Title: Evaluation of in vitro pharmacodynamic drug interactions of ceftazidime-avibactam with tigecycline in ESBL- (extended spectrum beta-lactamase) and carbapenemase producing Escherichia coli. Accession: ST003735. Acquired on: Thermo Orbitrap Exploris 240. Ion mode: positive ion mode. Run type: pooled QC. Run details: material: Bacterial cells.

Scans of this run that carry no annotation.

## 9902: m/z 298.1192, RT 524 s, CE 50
strong (>30%): 75.9934 110.0712 170.0032 234.1215 278.2914
medium (5-30%): 54.0839

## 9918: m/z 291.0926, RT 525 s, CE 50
strong (>30%): 178.0585
medium (5-30%): 132.0529 154.0838
weak (<5%): 110.0709 133.0368 176.0650

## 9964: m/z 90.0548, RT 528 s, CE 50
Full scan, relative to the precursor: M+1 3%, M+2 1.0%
strong (>30%): 44.0494
medium (5-30%): 90.0548

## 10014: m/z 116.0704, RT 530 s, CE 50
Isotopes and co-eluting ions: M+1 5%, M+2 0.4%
strong (>30%): 70.0650
medium (5-30%): 116.0705

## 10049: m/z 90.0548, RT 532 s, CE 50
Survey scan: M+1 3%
strong (>30%): 44.0494
medium (5-30%): 90.0548

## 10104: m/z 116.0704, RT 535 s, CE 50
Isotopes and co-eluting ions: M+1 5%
strong (>30%): 70.0650
medium (5-30%): 116.0705

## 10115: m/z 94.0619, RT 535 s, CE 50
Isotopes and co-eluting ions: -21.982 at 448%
strong (>30%): 47.0531
weak (<5%): 53.5521 53.5728 58.2868 61.2753 63.2152 94.0652

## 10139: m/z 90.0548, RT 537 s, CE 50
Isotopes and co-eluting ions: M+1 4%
strong (>30%): 44.0494
medium (5-30%): 90.0548

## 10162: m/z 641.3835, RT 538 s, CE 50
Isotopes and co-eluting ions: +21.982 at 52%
strong (>30%): 228.4176
medium (5-30%): 69.8690 70.0649

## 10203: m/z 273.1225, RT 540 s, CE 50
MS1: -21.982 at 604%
strong (>30%): 228.4057 228.4379 273.1228
medium (5-30%): 66.2428 115.4432 130.0915

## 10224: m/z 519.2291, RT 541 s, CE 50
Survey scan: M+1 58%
strong (>30%): 86.0965 153.0679 381.8695 400.9188

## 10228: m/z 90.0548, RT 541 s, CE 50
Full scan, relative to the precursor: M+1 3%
strong (>30%): 44.0494
weak (<5%): 90.0549

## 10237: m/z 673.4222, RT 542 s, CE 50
strong (>30%): 84.0807 129.1021 378.1124 423.4044
medium (5-30%): 107.1270 431.2094

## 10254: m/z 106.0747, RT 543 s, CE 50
strong (>30%): 56.0494 59.0594
medium (5-30%): 50.6505 52.4001 57.3071 88.5942

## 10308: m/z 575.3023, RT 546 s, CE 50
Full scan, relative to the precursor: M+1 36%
strong (>30%): 70.0652 187.1073 492.7635
medium (5-30%): 197.8734

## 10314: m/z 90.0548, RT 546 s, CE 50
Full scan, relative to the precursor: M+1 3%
strong (>30%): 44.0494
weak (<5%): 90.0549

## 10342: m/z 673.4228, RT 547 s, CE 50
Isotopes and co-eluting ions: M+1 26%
strong (>30%): 84.0809 104.0282 112.0541 129.1019 137.1514 193.2273 629.6229

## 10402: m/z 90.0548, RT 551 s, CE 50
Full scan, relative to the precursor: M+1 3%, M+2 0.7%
strong (>30%): 44.0494
medium (5-30%): 90.0548

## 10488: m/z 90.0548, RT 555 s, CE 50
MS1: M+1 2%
strong (>30%): 44.0494
medium (5-30%): 90.0549

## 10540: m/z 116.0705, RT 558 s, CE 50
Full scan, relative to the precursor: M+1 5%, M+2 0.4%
strong (>30%): 70.0650
medium (5-30%): 116.0705

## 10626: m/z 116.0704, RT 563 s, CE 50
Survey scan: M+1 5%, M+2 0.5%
strong (>30%): 70.0650
medium (5-30%): 116.0705

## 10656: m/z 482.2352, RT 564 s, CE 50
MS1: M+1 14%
strong (>30%): 228.4231
medium (5-30%): 51.4722 70.0655 83.7764 165.7007 249.1691

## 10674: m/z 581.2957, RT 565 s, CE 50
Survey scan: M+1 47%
strong (>30%): 70.0650 228.4104
medium (5-30%): 82.7756 136.4376 161.0688 178.4564 264.5302 477.9078

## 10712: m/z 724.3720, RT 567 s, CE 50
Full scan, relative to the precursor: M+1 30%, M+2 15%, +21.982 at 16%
strong (>30%): 724.3705
medium (5-30%): 115.0867 175.1185 200.2442 221.1639

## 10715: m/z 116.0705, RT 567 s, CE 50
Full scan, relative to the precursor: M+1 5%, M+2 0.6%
strong (>30%): 70.0650
medium (5-30%): 116.0705

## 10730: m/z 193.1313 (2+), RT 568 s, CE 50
strong (>30%): 70.0650
medium (5-30%): 86.0963 175.1191 228.4167 288.2023
weak (<5%): 60.0557 78.5620 113.4493 116.0702 167.0522 196.4682 271.1747

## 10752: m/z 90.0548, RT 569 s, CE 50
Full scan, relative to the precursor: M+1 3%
strong (>30%): 44.0494
weak (<5%): 90.0546

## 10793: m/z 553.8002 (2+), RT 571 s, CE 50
strong (>30%): 143.1186 187.1082 228.4108
medium (5-30%): 115.0872 127.0867 128.7684 135.8618 155.0820 190.8684 197.1012 655.6238 835.4843 936.4930

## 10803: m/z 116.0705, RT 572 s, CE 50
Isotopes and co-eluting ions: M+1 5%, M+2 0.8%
strong (>30%): 70.0650
medium (5-30%): 116.0705

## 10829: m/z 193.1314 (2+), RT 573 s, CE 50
strong (>30%): 70.0650
medium (5-30%): 60.0557 86.0963 175.1186 228.4146 288.2034
weak (<5%): 116.0710 158.0920 222.2177 332.5526

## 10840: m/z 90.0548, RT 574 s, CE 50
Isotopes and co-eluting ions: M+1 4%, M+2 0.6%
strong (>30%): 44.0494
weak (<5%): 90.0548

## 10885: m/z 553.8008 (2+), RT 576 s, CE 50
strong (>30%): 127.0866 143.1176 155.0818 187.1075 228.4100
medium (5-30%): 180.4707 183.1476 200.0165 228.4403 244.1291 835.4775 892.4890 919.4534 936.4961

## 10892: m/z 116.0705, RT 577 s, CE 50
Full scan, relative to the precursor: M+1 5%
strong (>30%): 70.0650
medium (5-30%): 116.0705

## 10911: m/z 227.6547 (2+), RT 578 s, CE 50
strong (>30%): 70.0650
medium (5-30%): 84.0806 86.0963 129.1020 130.0861 147.1125 183.1490 244.1655

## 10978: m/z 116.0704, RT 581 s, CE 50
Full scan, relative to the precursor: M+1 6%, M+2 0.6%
strong (>30%): 70.0650
medium (5-30%): 116.0704

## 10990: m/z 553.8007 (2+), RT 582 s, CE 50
strong (>30%): 127.0869 143.1180 155.0820 187.1075 228.4176 936.4814
medium (5-30%): 120.6661 132.5991 183.1492 224.7186 366.3008 835.4778 892.4926

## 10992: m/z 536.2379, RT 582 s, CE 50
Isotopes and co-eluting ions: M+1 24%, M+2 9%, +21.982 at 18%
strong (>30%): 70.0651 84.0808 207.8012 334.2122 384.1070
medium (5-30%): 102.9130

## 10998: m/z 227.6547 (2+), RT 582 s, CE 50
strong (>30%): 70.0650
medium (5-30%): 84.0806 86.0963 129.1021 147.1127 183.1491 244.1652
weak (<5%): 130.0860

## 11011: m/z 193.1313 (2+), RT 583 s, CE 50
strong (>30%): 70.0650
medium (5-30%): 60.0556 71.0684 86.0962 116.0706 175.1191 288.2040
weak (<5%): 110.0717 136.0757 156.1125 176.1228 228.4031 289.2056

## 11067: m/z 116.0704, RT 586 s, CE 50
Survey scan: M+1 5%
strong (>30%): 70.0650
medium (5-30%): 116.0704

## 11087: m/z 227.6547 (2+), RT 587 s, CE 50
strong (>30%): 70.0650
medium (5-30%): 84.0807 86.0964 147.1126 183.1489 244.1655
weak (<5%): 129.1020 130.0861

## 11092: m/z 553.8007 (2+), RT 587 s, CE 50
strong (>30%): 127.0876 143.1180 187.1084 228.4174 936.4878
medium (5-30%): 115.0871 130.8527 155.0817 170.3763 183.1500 236.1394 244.1304 499.2588 600.9119 835.4729 937.5028 939.8194

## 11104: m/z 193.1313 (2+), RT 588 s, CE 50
strong (>30%): 70.0650
medium (5-30%): 86.0963 175.1190 288.2027
weak (<5%): 60.0556 116.0702 156.1130 158.0927

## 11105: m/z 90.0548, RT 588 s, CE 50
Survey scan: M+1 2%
strong (>30%): 44.0494
medium (5-30%): 90.0547

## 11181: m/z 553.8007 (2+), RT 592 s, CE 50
strong (>30%): 143.1176 228.4113
medium (5-30%): 115.0868 121.3111 127.0869 129.9238 155.0807 186.9744 187.1074 220.9467 227.1646

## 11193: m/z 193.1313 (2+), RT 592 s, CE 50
strong (>30%): 70.0650
medium (5-30%): 60.0556 86.0963 175.1189 288.2029
weak (<5%): 116.0706 156.1136 158.0924 228.4294

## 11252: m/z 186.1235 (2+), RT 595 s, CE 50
strong (>30%): 70.0650
medium (5-30%): 72.0806 175.1186 228.4253 274.1867
weak (<5%): 55.0542 60.0556 116.0708 158.0927 257.1618

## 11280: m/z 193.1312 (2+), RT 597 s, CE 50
strong (>30%): 70.0650
medium (5-30%): 86.0963 175.1184 228.4106 288.2017
weak (<5%): 60.0556 69.0698 116.0703 158.0925

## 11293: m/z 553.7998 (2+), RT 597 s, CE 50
strong (>30%): 127.0867 176.1604 228.4267 240.6461 308.1367 990.6028

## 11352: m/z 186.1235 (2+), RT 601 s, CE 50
strong (>30%): 70.0650
medium (5-30%): 60.0554 72.0807 175.1188 274.1871
weak (<5%): 116.0703 142.0974 158.0922 228.4051

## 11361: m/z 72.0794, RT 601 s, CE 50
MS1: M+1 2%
strong (>30%): 55.0541 72.0807
medium (5-30%): 57.0572
